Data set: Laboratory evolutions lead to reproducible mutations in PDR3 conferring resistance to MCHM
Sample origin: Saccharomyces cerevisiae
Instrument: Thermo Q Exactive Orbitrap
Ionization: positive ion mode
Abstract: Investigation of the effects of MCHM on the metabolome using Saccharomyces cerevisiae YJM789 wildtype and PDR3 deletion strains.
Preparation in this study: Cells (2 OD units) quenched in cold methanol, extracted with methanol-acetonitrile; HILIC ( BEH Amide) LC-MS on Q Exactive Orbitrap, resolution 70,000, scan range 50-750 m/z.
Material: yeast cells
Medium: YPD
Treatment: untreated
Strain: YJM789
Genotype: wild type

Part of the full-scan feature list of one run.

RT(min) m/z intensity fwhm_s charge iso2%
0.08 313.162 6.3e4 6 - -
0.12 64.018 1.1e5 5 - -
0.13 483.407 5.7e4 4 - -
0.14 61.048 9.7e4 5 - -
0.17 708.512 1.1e6 3 1 -
0.17 680.481 3.6e5 3 - -
0.17 663.454 2.5e5 6 - -
0.17 364.269 5.8e4 6 - -
0.18 393.286 1.5e6 2 - -
0.18 338.342 5.2e5 4 - -
0.18 324.275 9.3e4 6 - -
0.20 415.212 2.0e6 3 1 -
0.20 137.108 1.7e6 2 - -
0.20 296.243 1.2e6 2 - -
0.20 130.123 1.2e6 3 - -
0.20 437.193 8.2e5 3 - -
0.20 328.233 8.1e5 4 - -
0.20 453.168 4.0e5 5 - -
0.20 105.038 3.8e5 5 - -
0.20 310.223 3.6e5 6 - -
0.20 298.186 3.0e5 4 - -
0.20 384.296 2.9e5 4 - -
0.20 89.060 2.6e5 3 - -
0.21 123.092 2.5e6 3 - -
0.21 166.087 1.7e6 2 - -
0.21 270.191 1.2e6 3 - -
0.21 167.118 7.4e5 2 - -
0.21 212.149 7.3e5 4 - -
0.21 244.191 3.5e5 4 - -
0.21 136.076 2.9e5 5 - -
0.21 115.087 2.1e5 6 - -
0.22 169.097 2.6e6 2 - -
0.22 195.123 2.3e6 5 - -
0.22 245.096 1.9e6 6 1 -
0.22 300.202 1.8e6 4 1 -
0.22 344.228 1.8e6 5 - -
0.22 277.118 1.7e6 2 - -
0.22 239.149 1.3e6 5 - -
0.22 112.018 1.3e6 3 - -
0.22 388.254 1.3e6 5 - -
0.22 256.176 1.3e6 5 - -
0.22 132.532 1.2e6 5 - -
0.22 125.071 1.2e6 4 - -
0.22 161.092 8.6e5 3 - -
0.22 432.281 7.5e5 5 - -
0.22 305.158 6.8e5 5 - -
0.22 90.056 6.7e5 4 - -
0.22 174.076 6.5e5 2 - -
0.22 156.066 6.1e5 2 - -
0.22 146.118 5.7e5 4 - -
0.22 204.123 5.2e5 5 - -
0.22 197.092 5.2e5 2 - -
0.22 229.065 5.1e5 2 - -
0.22 349.184 5.1e5 4 - -
0.22 129.103 4.9e5 3 - -
0.22 316.130 4.8e5 2 - -
0.22 234.134 4.5e5 2 - -
0.22 261.145 4.4e5 2 - -
0.22 144.102 4.4e5 6 - -
0.22 283.175 4.3e5 6 - -
0.22 217.065 4.1e5 2 - -
0.22 225.087 3.9e5 2 - -
0.22 130.534 3.8e5 3 - -
0.22 84.058 3.7e5 11 - -
0.22 114.055 3.4e5 2 - -
0.22 91.006 3.4e5 3 - -
0.22 90.508 3.2e5 4 - -
0.22 393.210 3.0e5 6 - -
0.22 372.259 2.8e5 5 - -
0.22 128.071 2.8e5 6 - -
0.22 141.102 2.7e5 3 - -
0.22 130.065 2.6e5 5 - -
0.22 248.103 2.5e5 3 - -
0.22 173.202 2.4e5 5 - -
0.22 110.522 2.3e5 5 - -
0.22 133.530 1.8e5 6 - -
0.24 115.051 2.2e5 9 - -
0.25 418.244 1.5e5 28 - -
0.25 368.292 1.3e5 5 - -
0.25 450.270 1.0e5 13 - -
0.26 466.301 1.0e5 25 - -
0.28 199.108 1.5e6 4 - -
0.28 104.071 3.7e5 3 - -
0.28 165.066 3.1e5 4 - -
0.28 125.037 1.4e5 3 - -
0.28 130.043 1.4e5 4 - -
0.28 436.254 9.9e4 20 - -
0.29 196.108 2.2e6 3 - -
0.29 143.082 4.7e5 5 - -
0.29 183.113 4.0e5 5 - -
0.29 137.071 3.6e5 4 - -
0.29 188.074 3.5e5 4 - -
0.29 127.087 3.0e5 7 - -
0.29 344.316 2.2e5 19 - -
0.29 302.306 1.9e5 22 - -
0.29 201.124 1.5e5 5 - -
0.29 581.257 1.4e5 11 - -
0.29 497.236 1.2e5 4 - -
0.29 580.390 1.2e5 9 - -
0.29 318.279 1.2e5 41 - -
